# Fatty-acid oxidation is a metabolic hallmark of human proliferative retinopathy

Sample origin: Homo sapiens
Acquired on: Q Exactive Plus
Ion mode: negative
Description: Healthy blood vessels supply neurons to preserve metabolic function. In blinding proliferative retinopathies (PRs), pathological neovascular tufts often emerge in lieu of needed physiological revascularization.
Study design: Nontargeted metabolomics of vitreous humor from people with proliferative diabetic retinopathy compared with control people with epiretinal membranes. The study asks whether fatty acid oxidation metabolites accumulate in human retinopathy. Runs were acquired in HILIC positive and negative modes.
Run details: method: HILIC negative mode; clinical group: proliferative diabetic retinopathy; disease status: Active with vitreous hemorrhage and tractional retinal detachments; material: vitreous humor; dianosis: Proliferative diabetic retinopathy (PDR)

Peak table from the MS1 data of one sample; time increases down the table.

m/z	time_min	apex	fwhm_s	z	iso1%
129.019	7.21	7.2e5	3	1	4
71.014	7.21	4.2e5	17	-	-
76.970	7.23	1.6e6	5	-	-
133.014	7.23	6.5e5	2	-	-
75.009	7.23	3.2e5	11	-	-
142.999	7.23	1.6e5	4	-	-
425.292	7.24	3.9e5	211	1	25
212.090	7.24	1.5e5	5	-	-
108.996	7.26	9.7e5	3	-	-
486.316	7.27	1.7e5	108	-	-
175.035	7.27	1.4e5	3	-	-
99.045	7.29	1.7e5	2	-	-
205.036	7.30	3.9e5	5	-	-
134.018	7.30	1.1e6	3	-	-
108.996	7.30	9.8e5	2	-	-
214.079	7.30	1.5e5	9	-	-
105.019	7.32	7.5e5	3	-	-
72.993	7.32	1.3e5	4	-	-
76.970	7.32	1.7e6	4	-	-
163.025	7.32	1.1e6	7	1	7
112.040	7.33	7.2e5	2	-	-
71.014	7.33	5.2e5	14	-	-
135.030	7.33	4.6e5	3	-	-
135.019	7.33	2.8e5	4	-	-
255.088	7.33	2.0e5	5	-	-
134.018	7.34	1.2e6	4	-	-
142.999	7.34	1.6e5	5	-	-
108.996	7.35	9.4e5	3	-	-
142.020	7.35	6.6e5	10	-	-
129.019	7.35	3.2e5	2	-	-
76.970	7.36	1.5e6	2	-	-
112.040	7.36	1.2e6	4	-	-
142.999	7.36	1.5e5	2	-	-
190.018	7.36	2.7e5	5	-	-
212.065	7.37	3.2e5	49	-	-
133.018	7.37	2.1e5	6	-	-
172.950	7.37	1.9e5	4	-	-
143.035	7.38	3.0e5	6	-	-
175.035	7.38	1.6e5	9	-	-
76.970	7.38	1.7e6	3	-	-
161.046	7.38	4.7e5	6	-	-
212.067	7.38	2.3e5	2	-	-
129.019	7.39	3.9e5	3	-	-
115.040	7.40	2.7e5	9	-	-
357.062	7.40	3.1e5	6	-	-
172.965	7.41	2.2e5	13	-	-
142.999	7.41	1.7e5	2	-	-
149.009	7.42	5.7e5	5	-	-
212.067	7.42	2.8e5	23	-	-
172.951	7.42	1.9e5	7	-	-
129.019	7.43	3.8e5	3	-	-
76.970	7.44	1.6e6	2	-	-
108.996	7.44	1.0e6	4	-	-
142.999	7.44	1.4e5	4	-	-
119.017	7.44	4.5e5	8	-	-
172.950	7.45	1.9e5	4	-	-
115.004	7.45	1.4e6	4	-	-
87.045	7.45	5.4e5	2	-	-
133.014	7.46	8.6e5	2	-	-
119.017	7.46	4.1e5	2	-	-
173.082	7.46	2.1e5	6	-	-
175.061	7.48	5.6e5	5	-	-
142.021	7.48	5.0e5	2	-	-
73.029	7.49	6.8e5	3	-	-
142.999	7.49	1.3e5	1	-	-
108.996	7.50	9.4e5	3	-	-
208.976	7.50	1.7e5	8	-	-
117.020	7.50	1.3e6	1	1	7
119.035	7.50	2.9e5	2	-	-
117.019	7.51	1.6e6	1	1	5
131.035	7.51	1.4e6	3	-	-
73.029	7.51	1.1e6	5	-	-
88.048	7.51	1.6e5	4	-	-
131.035	7.54	1.3e6	1	1	7
163.025	7.54	7.2e5	10	-	-
175.036	7.54	1.6e5	12	-	-
71.014	7.55	7.7e5	8	-	-
119.035	7.55	6.2e5	5	-	-
138.971	7.56	2.2e5	2	-	-
239.093	7.57	1.5e6	5	1	16
129.019	7.57	5.5e5	6	-	-
133.014	7.58	4.5e5	11	-	-
172.952	7.58	2.0e5	6	-	-
100.988	7.58	1.8e5	1	-	-
138.971	7.58	3.8e5	1	-	-
233.978	7.58	1.5e5	30	-	-
105.019	7.59	8.0e5	4	-	-
100.988	7.60	4.5e5	1	-	-
147.030	7.60	6.3e5	3	-	-
172.950	7.60	2.8e5	13	-	-
115.004	7.62	1.5e6	4	-	-
147.030	7.62	8.7e5	2	1	6
103.004	7.62	6.9e5	16	-	-
135.030	7.62	4.6e5	3	-	-
129.019	7.62	1.5e6	7	1	6
100.988	7.62	5.4e5	2	-	-
171.007	7.62	1.7e5	5	-	-
89.024	7.63	1.7e6	2	-	-
108.996	7.63	1.0e6	10	-	-
87.009	7.63	6.7e5	8	-	-
85.029	7.63	5.2e5	6	-	-
154.966	7.64	1.7e5	5	-	-
205.072	7.64	1.6e5	9	-	-
119.017	7.64	4.6e5	9	-	-
142.999	7.65	1.7e5	13	-	-
115.004	7.66	1.1e6	2	-	-
179.020	7.66	5.4e5	5	1	5
117.019	7.66	7.5e5	2	-	-
135.030	7.67	5.4e5	5	-	-
352.098	7.67	1.5e5	6	-	-
254.020	7.67	1.4e5	31	-	-
100.988	7.67	3.8e5	2	-	-
117.019	7.68	7.1e5	1	-	-
115.004	7.70	9.9e5	5	-	-
117.019	7.71	6.6e5	4	-	-
100.988	7.71	2.1e5	2	-	-
157.051	7.71	1.5e5	4	-	-
138.020	7.71	1.5e5	22	-	-
96.960	7.72	5.1e5	1	-	-
172.951	7.72	2.5e5	17	-	-
175.037	7.72	1.6e5	8	-	-
119.017	7.72	4.4e5	4	1	4
127.077	7.75	1.8e5	2	-	-
117.019	7.75	6.5e5	2	-	-
108.996	7.76	9.9e5	1	-	-
108.996	7.78	1.1e6	10	-	-
105.019	7.78	8.1e5	10	-	-
117.019	7.78	5.3e5	4	-	-
142.999	7.78	1.7e5	9	-	-
75.009	7.78	1.4e5	7	-	-
127.077	7.79	3.4e5	6	-	-
84.284	7.79	1.4e5	6	-	-
118.999	7.79	1.7e6	5	-	-
98.956	7.79	1.6e6	2	-	-
157.051	7.79	2.7e5	6	-	-
145.014	7.80	1.2e6	3	-	-
129.019	7.80	5.2e5	5	-	-
100.988	7.80	4.2e5	5	-	-
171.066	7.81	1.7e6	6	1	11
147.030	7.81	8.0e5	4	-	-
291.021	7.81	2.2e5	6	-	-
145.014	7.81	1.7e6	3	1	6
252.915	7.81	1.2e6	2	-	-
115.004	7.81	8.1e5	2	-	-
216.909	7.81	7.2e5	4	-	-
101.024	7.82	1.4e6	4	1	6
194.928	7.82	1.3e6	3	-	-
174.938	7.82	6.9e5	2	-	-
191.020	7.82	4.3e5	4	-	-
118.942	7.82	4.2e5	6	-	-
97.959	7.82	4.2e5	4	-	-
143.035	7.82	3.8e5	6	-	-
262.953	7.82	3.6e5	3	-	-
200.945	7.82	2.2e5	7	-	-
270.925	7.82	2.2e5	3	-	-
253.914	7.82	1.4e5	2	-	-
379.037	7.82	1.4e5	4	-	-
116.929	7.82	5.8e5	5	-	-
196.062	7.82	5.4e5	5	-	-
288.950	7.82	1.7e5	3	-	-
178.963	7.83	4.0e5	6	-	-
340.931	7.83	3.1e5	3	1	20
95.980	7.83	5.1e5	100	-	-
122.025	7.83	3.7e5	2	-	-
214.079	7.84	1.6e5	53	-	-
210.932	7.85	1.5e5	7	-	-
115.004	7.86	8.8e5	2	1	6
122.025	7.86	5.8e5	5	-	-
187.061	7.86	1.7e5	6	-	-
212.086	7.86	3.0e5	54	-	-
166.015	7.86	7.1e5	5	1	8
105.019	7.87	7.0e5	2	-	-
117.019	7.87	4.7e5	2	-	-
119.017	7.89	4.5e5	8	-	-
117.019	7.89	4.8e5	2	-	-
116.072	7.89	1.9e5	76	-	-
175.035	7.89	1.6e5	4	-	-
175.036	7.91	1.6e5	5	-	-
73.029	7.91	1.6e5	56	-	-
89.024	7.93	1.6e6	5	-	-
416.270	7.94	1.9e5	20	-	-
449.292	7.94	1.8e5	34	-	-
119.017	7.94	4.4e5	4	-	-
514.302	7.94	2.7e5	38	1	30
494.302	7.95	2.7e5	67	-	-
291.102	7.95	1.4e5	52	-	-
105.019	7.96	7.1e5	3	-	-
493.318	7.96	3.5e5	40	1	29
390.255	7.97	2.2e5	50	-	-
212.065	7.98	3.2e5	52	-	-
115.004	7.98	7.1e5	2	-	-
142.020	7.98	4.6e5	18	-	-
172.952	7.98	3.2e5	7	-	-
212.067	7.98	3.2e5	7	-	-
254.982	7.98	1.5e6	6	-	-
117.019	8.01	4.9e5	6	1	4
365.223	8.01	1.7e5	43	-	-
142.999	8.01	1.4e5	10	-	-
89.024	8.01	1.6e6	1	-	-
145.014	8.02	5.2e5	7	-	-
101.024	8.02	4.8e5	41	-	-
96.976	8.02	4.3e5	102	-	-
177.047	8.02	2.3e5	83	-	-
175.036	8.02	1.5e5	6	-	-
108.996	8.03	1.0e6	7	-	-
95.980	8.03	4.8e5	12	-	-
119.017	8.03	4.5e5	4	-	-
599.381	8.05	1.6e5	31	-	-
117.019	8.06	5.0e5	2	-	-
115.004	8.07	5.6e5	5	-	-
172.950	8.07	2.9e5	12	-	-
71.014	8.07	2.1e5	41	-	-
220.065	8.07	1.7e5	76	-	-
130.087	8.07	1.4e5	58	-	-
108.996	8.08	8.6e5	1	-	-
119.017	8.09	4.3e5	13	-	-
117.019	8.10	4.9e5	10	-	-
95.980	8.10	4.8e5	8	-	-
108.996	8.10	9.4e5	1	-	-
105.019	8.11	7.5e5	6	-	-
108.996	8.11	9.5e5	2	-	-
172.951	8.11	2.9e5	6	-	-
175.036	8.11	1.7e5	6	-	-
142.020	8.13	4.2e5	6	-	-
216.981	8.13	3.9e5	6	-	-
129.019	8.15	2.1e5	30	-	-
121.030	8.15	1.1e6	2	-	-
108.996	8.15	8.6e5	1	-	-
115.004	8.15	5.5e5	4	-	-
351.094	8.15	1.4e5	80	-	-
173.009	8.16	1.3e6	9	-	-
192.070	8.16	1.6e5	62	-	-
145.014	8.17	5.0e5	8	-	-
108.996	8.18	8.3e5	3	-	-
142.020	8.19	4.1e5	9	-	-
90.986	8.19	1.4e5	31	-	-
105.019	8.19	6.5e5	1	-	-
115.004	8.20	5.4e5	6	-	-
175.036	8.20	1.7e5	14	-	-
175.037	8.21	1.5e5	8	-	-
108.996	8.23	8.5e5	1	-	-
172.952	8.24	3.0e5	3	-	-
105.019	8.26	8.0e5	9	-	-
172.968	8.26	1.4e5	4	-	-
212.083	8.27	2.7e5	4	-	-
240.871	8.27	1.3e5	5	-	-
117.019	8.28	4.8e5	9	-	-
188.971	8.28	1.8e5	84	-	-
115.004	8.29	4.6e5	4	-	-
172.950	8.29	2.8e5	14	-	-
135.045	8.29	2.3e5	8	-	-
250.987	8.29	1.4e5	7	-	-
127.001	8.30	1.9e5	46	-	-
179.035	8.31	5.4e5	8	-	-
119.017	8.31	4.2e5	16	-	-
172.952	8.31	3.4e5	3	-	-
313.042	8.32	2.2e5	106	-	-
254.982	8.33	1.6e6	6	-	-
173.009	8.33	1.4e6	17	-	-
108.996	8.33	8.7e5	3	-	-
121.030	8.33	8.3e5	3	-	-
175.035	8.33	1.7e5	6	-	-
105.019	8.33	7.1e5	6	-	-
175.025	8.33	1.5e5	8	-	-
175.037	8.34	1.8e5	1	-	-
172.950	8.35	2.9e5	9	-	-
89.024	8.36	1.7e6	9	-	-
115.004	8.36	4.4e5	4	1	5
142.020	8.37	4.2e5	13	-	-
112.937	8.37	9.9e5	5	-	-
224.971	8.37	1.8e5	6	-	-
172.952	8.38	2.9e5	2	-	-
212.067	8.38	2.8e5	23	-	-
253.021	8.38	1.6e6	177	-	-
145.014	8.38	3.9e5	18	-	-
108.996	8.38	8.3e5	6	-	-
95.980	8.38	4.8e5	12	-	-
117.019	8.40	4.6e5	3	-	-
116.929	8.40	4.4e5	12	-	-
175.036	8.40	1.5e5	6	-	-
105.019	8.41	6.5e5	2	-	-
172.952	8.41	2.7e5	2	-	-
108.996	8.43	7.3e5	1	-	-
89.024	8.45	1.2e6	2	-	-
117.019	8.46	4.1e5	11	-	-
175.036	8.46	1.6e5	7	-	-
105.019	8.47	6.3e5	2	-	-
172.951	8.47	3.1e5	8	-	-
89.024	8.48	1.6e6	3	-	-
108.996	8.50	8.1e5	3	-	-
116.929	8.52	5.0e5	6	-	-
108.996	8.55	8.0e5	3	-	-
95.980	8.55	4.8e5	7	-	-
96.970	8.56	1.1e6	1	-	-
116.929	8.56	5.1e5	2	-	-
175.035	8.57	1.4e5	3	-	-
96.970	8.57	1.3e6	2	-	-
174.947	8.57	5.0e5	7	-	-
133.014	8.58	2.0e5	50	-	-
96.970	8.59	1.3e6	2	-	-
78.959	8.59	4.8e5	4	-	-
173.009	8.60	1.2e6	5	-	-
108.996	8.60	8.0e5	3	-	-
212.066	8.60	2.6e5	20	-	-
115.004	8.62	4.4e5	31	-	-
116.929	8.63	6.0e5	4	-	-
119.017	8.63	4.2e5	7	-	-
117.019	8.63	3.7e5	1	-	-
105.019	8.63	6.9e5	1	-	-
145.014	8.63	3.0e5	7	-	-
212.086	8.63	2.7e5	37	-	-
172.951	8.64	2.9e5	12	-	-
108.996	8.65	7.9e5	3	-	-
117.019	8.65	4.1e5	3	-	-
172.951	8.66	3.0e5	9	-	-
175.036	8.66	1.5e5	8	-	-
173.009	8.69	1.0e6	1	-	-
108.996	8.69	7.9e5	3	-	-
89.024	8.70	1.7e6	7	1	5
117.019	8.71	3.7e5	4	-	-
108.996	8.75	7.1e5	2	-	-
116.072	8.75	1.8e5	169	-	-
121.030	8.77	3.1e5	49	-	-
89.024	8.78	1.6e6	5	-	-
173.009	8.80	1.1e6	6	-	-
155.947	8.80	7.8e5	65	-	-
95.980	8.80	5.3e5	17	-	-
172.951	8.80	3.1e5	10	-	-
117.019	8.80	4.2e5	6	-	-
205.054	8.80	1.5e5	76	-	-
108.996	8.80	7.8e5	3	-	-
129.019	8.80	1.6e5	22	-	-
254.020	8.81	1.5e5	32	-	-
116.929	8.82	7.5e5	2	-	-
105.019	8.84	6.4e5	3	-	-
136.991	8.84	3.3e5	155	-	-
142.020	8.84	3.6e5	7	-	-
172.951	8.84	3.0e5	10	-	-
246.940	8.86	2.9e5	156	-	-
136.991	8.86	2.9e5	1	-	-
173.009	8.87	1.1e6	4	-	-
176.043	8.87	1.0e6	100	-	-
105.019	8.87	6.3e5	2	-	-
145.014	8.87	2.0e5	18	-	-
175.036	8.88	1.7e5	10	-	-
172.951	8.88	3.3e5	5	1	8
105.019	8.89	6.1e5	1	1	2
173.009	8.91	1.0e6	2	-	-
212.065	8.91	2.9e5	17	-	-
142.020	8.91	2.9e5	2	-	-
108.996	8.92	7.4e5	4	-	-
105.019	8.92	6.1e5	5	-	-
212.067	8.92	2.5e5	11	-	-
212.085	8.93	2.4e5	7	-	-
173.009	8.94	1.1e6	4	-	-
136.991	8.94	3.3e5	5	-	-
89.024	8.94	1.1e6	2	-	-
129.019	8.96	1.4e5	24	-	-
133.014	8.96	1.7e5	2	-	-
117.019	8.97	3.8e5	26	-	-
73.029	8.98	1.3e5	20	-	-
108.996	8.98	6.5e5	1	-	-
272.883	8.98	5.0e5	12	-	-
195.906	8.98	4.7e5	11	1	12
114.934	8.98	1.5e5	7	-	-
142.020	9.01	3.0e5	9	-	-
192.911	9.01	1.7e5	11	-	-
117.929	9.01	2.5e5	12	-	-
108.996	9.01	7.0e5	4	-	-
105.019	9.01	6.0e5	2	-	-
89.024	9.02	1.6e6	2	-	-
158.939	9.02	1.5e5	11	-	-
95.980	9.03	5.2e5	7	-	-
418.105	9.03	4.0e5	16	-	-
212.085	9.03	2.8e5	21	-	-
196.903	9.04	1.4e5	10	-	-
172.951	9.05	3.3e5	8	-	-
175.035	9.05	1.5e5	5	-	-
116.929	9.06	1.5e6	11	-	-
108.996	9.08	6.9e5	5	-	-
173.009	9.08	1.0e6	17	-	-
155.947	9.08	7.7e5	14	-	-
172.950	9.09	3.9e5	9	-	-
172.968	9.09	1.6e5	41	-	-
172.952	9.10	3.8e5	2	-	-
142.020	9.10	3.0e5	1	-	-
142.020	9.13	2.9e5	4	-	-
77.970	9.13	1.5e5	90	-	-
177.040	9.13	7.2e5	33	-	-
108.996	9.13	6.8e5	2	-	-
115.004	9.15	3.9e5	37	-	-
119.017	9.17	4.1e5	43	-	-
108.996	9.18	6.0e5	3	-	-
133.014	9.19	1.7e5	58	-	-
95.980	9.19	5.4e5	8	-	-
89.024	9.19	1.5e6	2	-	-
142.020	9.21	2.7e5	5	-	-
172.951	9.21	3.4e5	7	-	-
105.019	9.24	5.8e5	6	-	-
172.950	9.25	4.0e5	5	-	-
